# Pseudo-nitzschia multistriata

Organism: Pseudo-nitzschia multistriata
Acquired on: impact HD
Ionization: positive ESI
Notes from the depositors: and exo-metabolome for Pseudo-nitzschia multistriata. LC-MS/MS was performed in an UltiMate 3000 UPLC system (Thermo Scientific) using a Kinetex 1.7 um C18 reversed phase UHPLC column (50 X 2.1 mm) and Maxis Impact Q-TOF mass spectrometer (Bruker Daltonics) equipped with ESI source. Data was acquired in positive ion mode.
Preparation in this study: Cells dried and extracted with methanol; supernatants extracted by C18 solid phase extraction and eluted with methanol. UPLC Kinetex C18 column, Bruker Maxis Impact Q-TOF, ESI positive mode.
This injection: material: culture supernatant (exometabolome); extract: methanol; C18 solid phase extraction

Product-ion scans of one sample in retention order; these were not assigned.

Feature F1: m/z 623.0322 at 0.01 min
ProductMz & RelativeIntensity \\
623.032 & 100 \\
540.003 & 97 \\
477.984 & 39 \\
558.014 & 35 \\
475.988 & 21 \\
455.981 & 19 \\
393.961 & 17 \\
413.968 & 13 \\
415.964 & 12 \\
541.005 & 11 \\
331.940 & 11 \\
351.948 & 8 \\
289.926 & 6 \\
457.977 & 5 \\
287.931 & 4 \\
269.917 & 4 \\
478.981 & 4 \\
353.943 & 4 \\

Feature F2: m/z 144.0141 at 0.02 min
ProductMz & RelativeIntensity \\
112.990 & 100 \\
111.983 & 40 \\
126.000 & 26 \\
144.014 & 22 \\
113.994 & 9 \\
114.987 & 7 \\
60.937 & 4 \\
80.003 & 4 \\
85.973 & 4 \\

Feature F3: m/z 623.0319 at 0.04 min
ProductMz & RelativeIntensity \\
623.032 & 100 \\
540.003 & 91 \\
477.983 & 34 \\
558.014 & 29 \\
475.988 & 20 \\
393.961 & 19 \\
455.981 & 17 \\
541.006 & 13 \\
415.964 & 12 \\
413.968 & 12 \\
331.940 & 9 \\
351.949 & 8 \\
289.926 & 6 \\
457.977 & 6 \\
291.922 & 4 \\
287.929 & 4 \\
353.943 & 4 \\
559.016 & 4 \\

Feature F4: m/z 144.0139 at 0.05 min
ProductMz & RelativeIntensity \\
112.990 & 100 \\
111.982 & 34 \\
144.014 & 30 \\
126.000 & 22 \\
113.993 & 12 \\

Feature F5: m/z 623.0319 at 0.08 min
ProductMz & RelativeIntensity \\
623.032 & 100 \\
540.003 & 90 \\
477.983 & 36 \\
558.014 & 28 \\
393.961 & 20 \\
475.988 & 19 \\
455.981 & 17 \\
413.968 & 13 \\
415.964 & 11 \\
541.005 & 10 \\
331.940 & 10 \\
351.948 & 8 \\
289.926 & 7 \\
457.976 & 5 \\
353.943 & 5 \\
478.987 & 4 \\
287.930 & 4 \\

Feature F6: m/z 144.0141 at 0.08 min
ProductMz & RelativeIntensity \\
112.990 & 100 \\
111.982 & 34 \\
144.014 & 24 \\
126.002 & 22 \\
113.994 & 9 \\
70.946 & 6 \\
80.004 & 4 \\
98.986 & 4 \\
127.999 & 3 \\
96.965 & 3 \\

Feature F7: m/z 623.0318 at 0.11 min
ProductMz & RelativeIntensity \\
623.031 & 100 \\
540.003 & 83 \\
477.983 & 31 \\
558.015 & 29 \\
475.988 & 20 \\
393.961 & 18 \\
455.981 & 17 \\
415.964 & 12 \\
413.968 & 11 \\
541.006 & 10 \\
331.940 & 9 \\
351.948 & 7 \\
457.977 & 6 \\
289.927 & 6 \\
373.953 & 4 \\
353.941 & 4 \\
395.956 & 4 \\
287.930 & 4 \\

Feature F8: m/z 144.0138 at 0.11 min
ProductMz & RelativeIntensity \\
112.990 & 100 \\
111.981 & 31 \\
126.000 & 28 \\
144.014 & 23 \\
113.994 & 8 \\
80.005 & 4 \\
114.990 & 3 \\

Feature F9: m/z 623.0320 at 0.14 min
ProductMz & RelativeIntensity \\
623.032 & 100 \\
540.003 & 86 \\
477.983 & 34 \\
558.014 & 31 \\
475.988 & 19 \\
393.961 & 18 \\
455.981 & 18 \\
415.963 & 12 \\
541.006 & 12 \\
413.968 & 11 \\
331.940 & 10 \\
351.948 & 6 \\
457.976 & 5 \\
289.926 & 5 \\
478.983 & 4 \\
287.930 & 4 \\
353.943 & 4 \\
395.956 & 4 \\

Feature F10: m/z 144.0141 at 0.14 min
ProductMz & RelativeIntensity \\
112.990 & 100 \\
144.014 & 37 \\
111.983 & 31 \\
126.000 & 20 \\
113.994 & 8 \\
85.973 & 5 \\
98.983 & 4 \\
127.001 & 4 \\
70.946 & 3 \\

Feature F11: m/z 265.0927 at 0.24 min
ProductMz & RelativeIntensity \\
122.034 & 100 \\
144.014 & 48 \\
80.999 & 11 \\
218.961 & 9 \\
263.075 & 9 \\
123.040 & 7 \\
190.960 & 5 \\
232.055 & 4 \\
126.001 & 4 \\
152.977 & 4 \\
162.963 & 3 \\
199.073 & 3 \\

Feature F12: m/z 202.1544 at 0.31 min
ProductMz & RelativeIntensity \\
102.050 & 100 \\
202.154 & 40 \\
85.020 & 20 \\
84.036 & 16 \\
157.074 & 9 \\
123.079 & 8 \\
200.104 & 6 \\
81.024 & 6 \\
146.085 & 5 \\
103.052 & 4 \\
126.000 & 4 \\
160.014 & 4 \\
128.074 & 3 \\
134.959 & 3 \\

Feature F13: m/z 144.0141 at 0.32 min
ProductMz & RelativeIntensity \\
112.990 & 100 \\
111.982 & 34 \\
144.014 & 27 \\
126.001 & 26 \\
113.994 & 7 \\
114.986 & 5 \\

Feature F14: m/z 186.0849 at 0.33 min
ProductMz & RelativeIntensity \\
186.085 & 100 \\
82.020 & 22 \\
83.004 & 6 \\
100.034 & 4 \\
138.055 & 3 \\
94.022 & 3 \\
83.022 & 2 \\
110.056 & 2 \\
120.043 & 1 \\
138.986 & 1 \\
150.058 & 1 \\
181.000 & 1 \\
80.003 & 1 \\
87.003 & 1 \\
126.054 & 1 \\
125.998 & 1 \\
168.073 & 1 \\
98.016 & 1 \\

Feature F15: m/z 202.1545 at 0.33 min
ProductMz & RelativeIntensity \\
102.050 & 100 \\
202.154 & 38 \\
84.036 & 16 \\
85.021 & 9 \\
103.052 & 5 \\
81.026 & 4 \\
128.071 & 4 \\
123.078 & 4 \\
166.983 & 4 \\
121.928 & 3 \\

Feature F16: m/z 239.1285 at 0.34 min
ProductMz & RelativeIntensity \\
123.042 & 100 \\
80.999 & 92 \\
122.034 & 89 \\
139.063 & 36 \\
239.130 & 30 \\
124.050 & 27 \\
110.031 & 24 \\
209.114 & 23 \\
82.004 & 13 \\
144.013 & 12 \\
137.048 & 10 \\
100.033 & 10 \\
138.054 & 8 \\
192.088 & 7 \\
151.059 & 6 \\
181.075 & 6 \\
101.017 & 5 \\
112.038 & 5 \\

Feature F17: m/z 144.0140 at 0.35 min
ProductMz & RelativeIntensity \\
112.990 & 100 \\
111.982 & 35 \\
144.014 & 28 \\
126.000 & 25 \\
113.993 & 7 \\
114.987 & 4 \\

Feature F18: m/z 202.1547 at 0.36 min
ProductMz & RelativeIntensity \\
102.050 & 100 \\
202.154 & 35 \\
84.036 & 17 \\
85.019 & 15 \\
103.053 & 7 \\
200.101 & 7 \\
138.985 & 7 \\
123.079 & 5 \\
81.025 & 5 \\
158.959 & 5 \\
180.998 & 4 \\
121.927 & 4 \\
96.965 & 4 \\
120.971 & 3 \\
137.005 & 3 \\

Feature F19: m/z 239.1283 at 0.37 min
ProductMz & RelativeIntensity \\
80.999 & 100 \\
122.034 & 92 \\
123.041 & 76 \\
124.049 & 59 \\
139.063 & 30 \\
110.032 & 26 \\
239.128 & 20 \\
107.020 & 11 \\
137.046 & 10 \\
101.019 & 9 \\
82.006 & 7 \\
192.085 & 6 \\
123.016 & 6 \\
209.116 & 6 \\
184.943 & 5 \\
174.957 & 5 \\
144.012 & 5 \\
134.946 & 5 \\

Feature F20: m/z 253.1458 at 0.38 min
ProductMz & RelativeIntensity \\
122.034 & 100 \\
123.041 & 92 \\
80.999 & 71 \\
124.050 & 37 \\
253.145 & 17 \\
221.116 & 15 \\
110.032 & 15 \\
100.034 & 8 \\
138.056 & 7 \\
132.067 & 6 \\
204.087 & 6 \\
82.004 & 5 \\
119.023 & 5 \\
236.119 & 5 \\
112.038 & 5 \\
208.118 & 5 \\
99.025 & 4 \\
158.123 & 4 \\

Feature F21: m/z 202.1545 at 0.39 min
ProductMz & RelativeIntensity \\
102.050 & 100 \\
202.155 & 20 \\
84.035 & 17 \\
85.021 & 14 \\
123.080 & 7 \\
81.024 & 5 \\
103.053 & 4 \\

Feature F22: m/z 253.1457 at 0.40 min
ProductMz & RelativeIntensity \\
123.041 & 100 \\
122.034 & 90 \\
80.999 & 67 \\
124.049 & 37 \\
142.052 & 28 \\
134.035 & 17 \\
110.032 & 16 \\
251.128 & 16 \\
119.023 & 16 \\
221.115 & 14 \\
163.057 & 12 \\
121.039 & 12 \\
253.147 & 11 \\
130.050 & 10 \\
149.051 & 10 \\
100.033 & 10 \\
175.056 & 9 \\
178.090 & 8 \\

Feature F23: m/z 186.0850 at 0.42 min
ProductMz & RelativeIntensity \\
186.085 & 100 \\
82.020 & 20 \\
83.004 & 5 \\
138.982 & 4 \\
100.034 & 4 \\
94.022 & 3 \\
138.056 & 3 \\
181.000 & 3 \\
120.971 & 2 \\
110.057 & 2 \\
162.987 & 2 \\
66.992 & 1 \\
83.024 & 1 \\
168.072 & 1 \\
174.957 & 1 \\
150.058 & 1 \\
120.043 & 1 \\
86.015 & 1 \\

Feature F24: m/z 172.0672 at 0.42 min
ProductMz & RelativeIntensity \\
172.067 & 100 \\
138.983 & 14 \\
120.970 & 8 \\
68.000 & 8 \\
124.038 & 6 \\
94.011 & 4 \\
93.002 & 3 \\
86.016 & 3 \\
106.026 & 2 \\
80.003 & 2 \\
148.969 & 2 \\
102.955 & 2 \\
155.036 & 2 \\
68.985 & 2 \\
136.042 & 2 \\
122.985 & 2 \\
78.952 & 2 \\
96.042 & 2 \\

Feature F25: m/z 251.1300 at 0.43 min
ProductMz & RelativeIntensity \\
123.041 & 100 \\
249.175 & 82 \\
122.034 & 62 \\
80.999 & 37 \\
124.050 & 25 \\
221.115 & 19 \\
142.052 & 15 \\
163.056 & 14 \\
119.023 & 14 \\
210.046 & 13 \\
125.998 & 12 \\
165.003 & 11 \\
93.001 & 9 \\
175.064 & 9 \\
204.078 & 9 \\
120.049 & 8 \\
134.035 & 8 \\
145.060 & 7 \\

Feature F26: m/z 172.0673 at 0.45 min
ProductMz & RelativeIntensity \\
172.067 & 100 \\
138.984 & 10 \\
68.000 & 5 \\
94.009 & 5 \\
93.002 & 5 \\
120.970 & 4 \\
124.039 & 4 \\
106.024 & 3 \\
80.004 & 2 \\
166.982 & 2 \\
96.040 & 2 \\
86.015 & 2 \\
68.985 & 2 \\
136.040 & 1 \\
86.959 & 1 \\
144.070 & 1 \\
155.033 & 1 \\
154.051 & 1 \\

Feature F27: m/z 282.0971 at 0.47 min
ProductMz & RelativeIntensity \\
123.042 & 100 \\
124.049 & 63 \\
110.031 & 39 \\
221.115 & 16 \\
253.091 & 14 \\
137.046 & 13 \\
204.089 & 7 \\
144.013 & 7 \\
125.053 & 7 \\
122.034 & 7 \\
223.076 & 5 \\
249.112 & 5 \\
165.045 & 5 \\
280.183 & 4 \\
163.052 & 4 \\
205.088 & 3 \\
139.063 & 3 \\
80.999 & 3 \\

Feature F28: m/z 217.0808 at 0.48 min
ProductMz & RelativeIntensity \\
168.072 & 100 \\
198.086 & 29 \\
142.090 & 22 \\
150.059 & 21 \\
217.078 & 19 \\
150.937 & 18 \\
169.075 & 12 \\
168.952 & 10 \\
122.058 & 8 \\
157.038 & 8 \\
132.926 & 8 \\
199.092 & 8 \\
138.057 & 7 \\
123.044 & 7 \\
166.942 & 7 \\
102.049 & 6 \\
161.040 & 6 \\
79.012 & 5 \\

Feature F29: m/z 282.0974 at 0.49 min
ProductMz & RelativeIntensity \\
123.042 & 100 \\
124.049 & 60 \\
110.032 & 45 \\
253.092 & 21 \\
221.116 & 9 \\
204.087 & 9 \\
122.033 & 9 \\
137.048 & 7 \\
144.014 & 6 \\
125.053 & 4 \\
205.092 & 4 \\
165.049 & 4 \\
186.084 & 3 \\

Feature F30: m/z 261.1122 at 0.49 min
ProductMz & RelativeIntensity \\
261.111 & 100 \\
232.057 & 74 \\
147.045 & 27 \\
199.072 & 26 \\
222.048 & 21 \\
233.065 & 15 \\
178.001 & 14 \\
173.054 & 13 \\
231.046 & 13 \\
245.067 & 13 \\
223.048 & 12 \\
191.027 & 11 \\
114.980 & 11 \\
216.037 & 11 \\
149.048 & 9 \\
158.039 & 9 \\
202.068 & 8 \\
174.073 & 8 \\

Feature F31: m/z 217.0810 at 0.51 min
ProductMz & RelativeIntensity \\
168.073 & 100 \\
198.087 & 49 \\
217.080 & 38 \\
142.091 & 35 \\
150.057 & 19 \\
138.983 & 19 \\
169.076 & 17 \\
168.950 & 15 \\
150.936 & 13 \\
199.090 & 12 \\
140.071 & 10 \\
138.057 & 10 \\
174.954 & 9 \\
86.957 & 9 \\
122.034 & 9 \\
126.053 & 8 \\
179.022 & 8 \\
171.002 & 7 \\

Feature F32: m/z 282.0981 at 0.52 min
ProductMz & RelativeIntensity \\
123.042 & 100 \\
124.049 & 53 \\
110.032 & 35 \\
137.047 & 14 \\
221.114 & 12 \\
253.090 & 11 \\
122.032 & 10 \\
165.046 & 6 \\
282.097 & 5 \\
204.091 & 4 \\
159.027 & 4 \\
144.014 & 4 \\
109.023 & 4 \\
133.049 & 4 \\
186.084 & 4 \\
82.006 & 4 \\
111.040 & 4 \\
105.028 & 3 \\

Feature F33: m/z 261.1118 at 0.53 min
ProductMz & RelativeIntensity \\
261.112 & 100 \\
232.055 & 99 \\
199.071 & 75 \\
147.045 & 32 \\
222.048 & 26 \\
233.062 & 23 \\
245.066 & 23 \\
215.026 & 19 \\
231.048 & 19 \\
191.024 & 18 \\
173.055 & 18 \\
178.005 & 15 \\
195.026 & 14 \\
200.074 & 14 \\
114.981 & 11 \\
158.039 & 9 \\
158.067 & 9 \\
149.049 & 9 \\

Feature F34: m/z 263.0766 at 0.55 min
ProductMz & RelativeIntensity \\
263.077 & 100 \\
232.055 & 41 \\
199.073 & 21 \\
147.046 & 12 \\
233.063 & 11 \\
261.112 & 11 \\
191.023 & 11 \\
231.048 & 10 \\
149.049 & 10 \\
122.034 & 7 \\
222.044 & 7 \\
114.983 & 6 \\
245.064 & 6 \\
200.078 & 6 \\
123.041 & 5 \\
178.004 & 5 \\
148.043 & 4 \\
234.053 & 4 \\

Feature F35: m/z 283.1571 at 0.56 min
ProductMz & RelativeIntensity \\
123.041 & 100 \\
124.047 & 19 \\
110.031 & 13 \\
81.000 & 10 \\
144.012 & 9 \\
122.033 & 8 \\
82.008 & 7 \\
137.061 & 5 \\
281.119 & 5 \\
120.043 & 5 \\
133.067 & 5 \\
162.989 & 5 \\
109.027 & 5 \\
176.074 & 4 \\
105.032 & 4 \\
145.068 & 4 \\
139.061 & 4 \\
281.205 & 4 \\

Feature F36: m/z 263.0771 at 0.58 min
ProductMz & RelativeIntensity \\
263.077 & 100 \\
232.055 & 41 \\
199.071 & 18 \\
147.046 & 14 \\
233.062 & 13 \\
222.047 & 11 \\
261.109 & 10 \\
200.079 & 8 \\
245.065 & 7 \\
114.983 & 6 \\
231.046 & 5 \\
149.049 & 5 \\
122.031 & 5 \\
123.041 & 4 \\
173.055 & 3 \\
191.025 & 3 \\
195.029 & 3 \\
234.055 & 3 \\

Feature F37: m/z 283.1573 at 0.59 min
ProductMz & RelativeIntensity \\
123.041 & 100 \\
124.048 & 19 \\
165.046 & 15 \\
110.032 & 10 \\
122.033 & 10 \\
82.006 & 6 \\
281.089 & 5 \\
144.014 & 4 \\
89.015 & 4 \\
186.078 & 3 \\
221.120 & 3 \\
174.954 & 3 \\
179.005 & 3 \\
125.057 & 3 \\
200.065 & 3 \\
155.868 & 3 \\
190.078 & 3 \\

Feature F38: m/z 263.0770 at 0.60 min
ProductMz & RelativeIntensity \\
263.077 & 100 \\
232.056 & 44 \\
199.073 & 29 \\
261.112 & 21 \\
147.045 & 18 \\
122.035 & 12 \\
233.060 & 11 \\
245.062 & 11 \\
231.046 & 9 \\
200.078 & 9 \\
222.044 & 9 \\
149.049 & 9 \\
114.982 & 7 \\
173.055 & 7 \\
179.021 & 6 \\
191.023 & 5 \\
133.030 & 5 \\
138.981 & 5 \\

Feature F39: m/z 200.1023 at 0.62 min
ProductMz & RelativeIntensity \\
200.102 & 100 \\
174.954 & 64 \\
96.039 & 34 \\
97.021 & 16 \\
124.964 & 15 \\
176.949 & 14 \\
118.906 & 12 \\
166.038 & 11 \\
102.048 & 9 \\
114.933 & 9 \\
119.047 & 8 \\
103.012 & 7 \\
128.899 & 7 \\
148.947 & 7 \\
154.057 & 7 \\
141.931 & 7 \\
134.072 & 7 \\
116.939 & 7 \\

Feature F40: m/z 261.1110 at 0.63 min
ProductMz & RelativeIntensity \\
261.111 & 100 \\
232.054 & 46 \\
199.071 & 20 \\
200.079 & 17 \\
149.049 & 16 \\
165.007 & 16 \\
245.064 & 14 \\
231.048 & 13 \\
191.024 & 13 \\
222.049 & 12 \\
121.064 & 11 \\
147.044 & 11 \\
134.037 & 11 \\
174.952 & 10 \\
216.036 & 10 \\
233.060 & 9 \\
195.033 & 9 \\
109.025 & 9 \\

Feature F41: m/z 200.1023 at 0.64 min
ProductMz & RelativeIntensity \\
200.102 & 100 \\
174.955 & 30 \\
176.951 & 26 \\
96.039 & 23 \\
194.964 & 10 \\
156.940 & 9 \\
136.918 & 8 \\
106.952 & 8 \\
102.047 & 7 \\
128.034 & 7 \\
141.034 & 7 \\
97.023 & 7 \\
138.930 & 6 \\
122.028 & 6 \\
168.070 & 6 \\
123.010 & 6 \\
184.044 & 5 \\
130.930 & 5 \\

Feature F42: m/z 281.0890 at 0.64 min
ProductMz & RelativeIntensity \\
123.042 & 100 \\
281.090 & 21 \\
122.034 & 20 \\
165.046 & 8 \\
147.058 & 7 \\
82.007 & 6 \\
110.033 & 6 \\
80.997 & 6 \\
124.046 & 6 \\
148.990 & 4 \\
159.027 & 4 \\
279.074 & 4 \\
251.078 & 4 \\

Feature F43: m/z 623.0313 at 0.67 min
ProductMz & RelativeIntensity \\
623.033 & 100 \\
540.002 & 89 \\
477.983 & 33 \\
558.015 & 29 \\
393.961 & 19 \\
475.988 & 18 \\
455.980 & 15 \\
415.965 & 13 \\
413.968 & 12 \\
541.006 & 11 \\
331.940 & 9 \\
457.976 & 6 \\
351.947 & 6 \\
289.925 & 5 \\
395.958 & 4 \\
333.936 & 4 \\

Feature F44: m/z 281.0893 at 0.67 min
ProductMz & RelativeIntensity \\
123.042 & 100 \\
281.088 & 17 \\
122.034 & 15 \\
124.048 & 13 \\
165.046 & 7 \\
81.001 & 5 \\
110.030 & 5 \\
147.057 & 4 \\
120.043 & 3 \\
82.007 & 3 \\
179.023 & 3 \\

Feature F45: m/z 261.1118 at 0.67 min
ProductMz & RelativeIntensity \\
261.111 & 100 \\
232.056 & 14 \\
123.043 & 12 \\
199.069 & 12 \\
234.930 & 9 \\
143.049 & 9 \\
259.130 & 8 \\
215.062 & 8 \\
180.999 & 7 \\
149.045 & 7 \\
244.140 & 7 \\
134.021 & 7 \\
167.046 & 6 \\
144.033 & 6 \\
259.100 & 6 \\
202.929 & 6 \\
147.085 & 5 \\
201.074 & 5 \\

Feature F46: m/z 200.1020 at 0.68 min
ProductMz & RelativeIntensity \\
200.102 & 100 \\
174.954 & 39 \\
96.038 & 32 \\
102.050 & 22 \\
176.953 & 18 \\
124.966 & 17 \\
97.023 & 13 \\
114.052 & 12 \\
136.919 & 10 \\
194.963 & 8 \\
122.023 & 8 \\
138.928 & 8 \\
156.946 & 8 \\
153.030 & 8 \\
116.011 & 7 \\
108.039 & 7 \\
150.941 & 7 \\
81.025 & 7 \\

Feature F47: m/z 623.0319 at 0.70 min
ProductMz & RelativeIntensity \\
623.031 & 100 \\
540.003 & 94 \\
477.983 & 37 \\
558.014 & 35 \\
393.960 & 21 \\
475.988 & 20 \\
455.981 & 19 \\
413.968 & 14 \\
331.939 & 12 \\
415.963 & 11 \\
541.004 & 11 \\
351.948 & 7 \\
457.977 & 6 \\
478.982 & 5 \\
289.927 & 5 \\
291.922 & 5 \\
287.930 & 5 \\
353.941 & 5 \\

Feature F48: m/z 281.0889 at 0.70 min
ProductMz & RelativeIntensity \\
123.042 & 100 \\
122.033 & 24 \\
281.090 & 15 \\
165.045 & 6 \\
124.046 & 6 \\
80.998 & 4 \\
147.057 & 4 \\

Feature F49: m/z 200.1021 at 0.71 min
ProductMz & RelativeIntensity \\
200.102 & 100 \\
174.954 & 25 \\
96.038 & 17 \\
97.024 & 13 \\
172.068 & 12 \\
108.041 & 10 \\
136.917 & 7 \\
194.965 & 7 \\
123.046 & 6 \\
140.924 & 6 \\
156.941 & 5 \\
138.930 & 5 \\
128.913 & 5 \\
73.882 & 5 \\
84.036 & 5 \\
116.939 & 5 \\
153.029 & 5 \\
139.040 & 4 \\

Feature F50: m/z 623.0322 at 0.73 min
ProductMz & RelativeIntensity \\
623.032 & 100 \\
540.003 & 83 \\
477.984 & 32 \\
558.015 & 29 \\
475.988 & 19 \\
393.961 & 17 \\
455.982 & 15 \\
413.969 & 15 \\
415.964 & 12 \\
541.006 & 10 \\
331.941 & 9 \\
351.949 & 7 \\
289.927 & 6 \\
457.975 & 5 \\
353.943 & 4 \\
395.955 & 4 \\

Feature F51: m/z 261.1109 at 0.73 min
ProductMz & RelativeIntensity \\
261.111 & 100 \\
174.956 & 14 \\
174.062 & 12 \\
135.034 & 10 \\
137.036 & 9 \\
119.041 & 8 \\
146.941 & 8 \\
147.047 & 8 \\
236.931 & 8 \\
111.041 & 7 \\
123.042 & 7 \\
259.095 & 7 \\
244.128 & 7 \\
114.984 & 7 \\
252.946 & 7 \\
242.113 & 7 \\
148.023 & 6 \\
255.940 & 6 \\

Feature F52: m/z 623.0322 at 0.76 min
ProductMz & RelativeIntensity \\
623.032 & 100 \\
540.003 & 86 \\
477.984 & 35 \\
558.014 & 30 \\
475.987 & 18 \\
393.960 & 17 \\
455.981 & 16 \\
415.963 & 12 \\
413.969 & 10 \\
331.940 & 10 \\
541.004 & 9 \\
351.947 & 8 \\
457.978 & 6 \\
353.942 & 5 \\
289.925 & 4 \\
333.935 & 4 \\
329.945 & 4 \\
559.013 & 4 \\

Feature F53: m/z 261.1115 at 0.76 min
ProductMz & RelativeIntensity \\
261.111 & 100 \\
232.054 & 12 \\
138.055 & 7 \\
174.957 & 7 \\
156.109 & 6 \\
158.040 & 6 \\
184.079 & 6 \\
190.055 & 6 \\
122.034 & 6 \\
169.047 & 5 \\
139.041 & 5 \\
124.037 & 5 \\
137.003 & 5 \\
132.039 & 5 \\
217.108 & 5 \\
198.960 & 5 \\
244.109 & 5 \\
104.998 & 4 \\

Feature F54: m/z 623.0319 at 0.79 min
ProductMz & RelativeIntensity \\
623.032 & 100 \\
540.003 & 89 \\
477.984 & 38 \\
558.013 & 30 \\
475.988 & 19 \\
393.961 & 17 \\
455.980 & 15 \\
415.963 & 15 \\
541.007 & 12 \\
413.967 & 12 \\
331.940 & 10 \\
351.948 & 7 \\
353.943 & 6 \\
457.974 & 5 \\
559.020 & 5 \\
289.925 & 5 \\
478.979 & 4 \\
395.956 & 4 \\

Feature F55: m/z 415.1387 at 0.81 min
ProductMz & RelativeIntensity \\
281.089 & 100 \\
253.092 & 49 \\
314.071 & 28 \\
122.034 & 20 \\
110.030 & 15 \\
282.091 & 15 \\
123.041 & 14 \\
415.139 & 10 \\
137.047 & 9 \\
139.064 & 7 \\
263.079 & 7 \\
142.003 & 6 \\
163.068 & 6 \\
157.054 & 5 \\
255.093 & 5 \\
124.056 & 5 \\
254.095 & 5 \\
167.060 & 4 \\

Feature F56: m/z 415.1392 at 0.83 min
ProductMz & RelativeIntensity \\
281.089 & 100 \\
253.091 & 47 \\
122.033 & 32 \\
314.071 & 22 \\
282.092 & 21 \\
110.033 & 16 \\
123.041 & 11 \\
415.135 & 8 \\
144.012 & 7 \\
167.062 & 7 \\
254.097 & 7 \\
315.072 & 6 \\
279.110 & 5 \\
221.120 & 5 \\
124.049 & 5 \\
283.083 & 5 \\
283.105 & 5 \\
397.127 & 5 \\

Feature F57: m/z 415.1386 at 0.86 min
ProductMz & RelativeIntensity \\
281.088 & 100 \\
253.092 & 69 \\
123.039 & 23 \\
110.032 & 21 \\
314.072 & 21 \\
282.093 & 12 \\
415.138 & 9 \\
122.034 & 8 \\
151.075 & 6 \\
124.050 & 5 \\
315.094 & 5 \\
251.078 & 5 \\
133.050 & 5 \\
269.046 & 4 \\
144.017 & 4 \\
204.091 & 4 \\
186.089 & 4 \\
239.067 & 4 \\

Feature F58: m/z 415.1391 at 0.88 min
ProductMz & RelativeIntensity \\
281.088 & 100 \\
253.092 & 69 \\
314.070 & 33 \\
122.036 & 27 \\
110.032 & 19 \\
282.092 & 13 \\
139.063 & 11 \\
123.039 & 8 \\
197.062 & 7 \\
279.098 & 7 \\
283.087 & 7 \\
124.046 & 6 \\
254.086 & 6 \\
251.086 & 5 \\
315.074 & 5 \\
375.257 & 5 \\
211.063 & 5 \\
215.066 & 5 \\

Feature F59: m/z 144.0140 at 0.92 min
ProductMz & RelativeIntensity \\
112.990 & 100 \\
111.982 & 41 \\
144.014 & 26 \\
126.000 & 25 \\
113.994 & 7 \\
114.987 & 4 \\

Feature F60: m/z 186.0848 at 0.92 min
ProductMz & RelativeIntensity \\
186.085 & 100 \\
82.019 & 21 \\
138.983 & 18 \\
181.000 & 6 \\
174.957 & 6 \\
98.018 & 5 \\
83.007 & 5 \\
138.056 & 5 \\
126.056 & 4 \\
100.035 & 4 \\
115.012 & 3 \\
170.029 & 3 \\
140.020 & 3 \\
144.971 & 2 \\
96.965 & 2 \\
109.023 & 2 \\
94.025 & 2 \\
128.020 & 2 \\
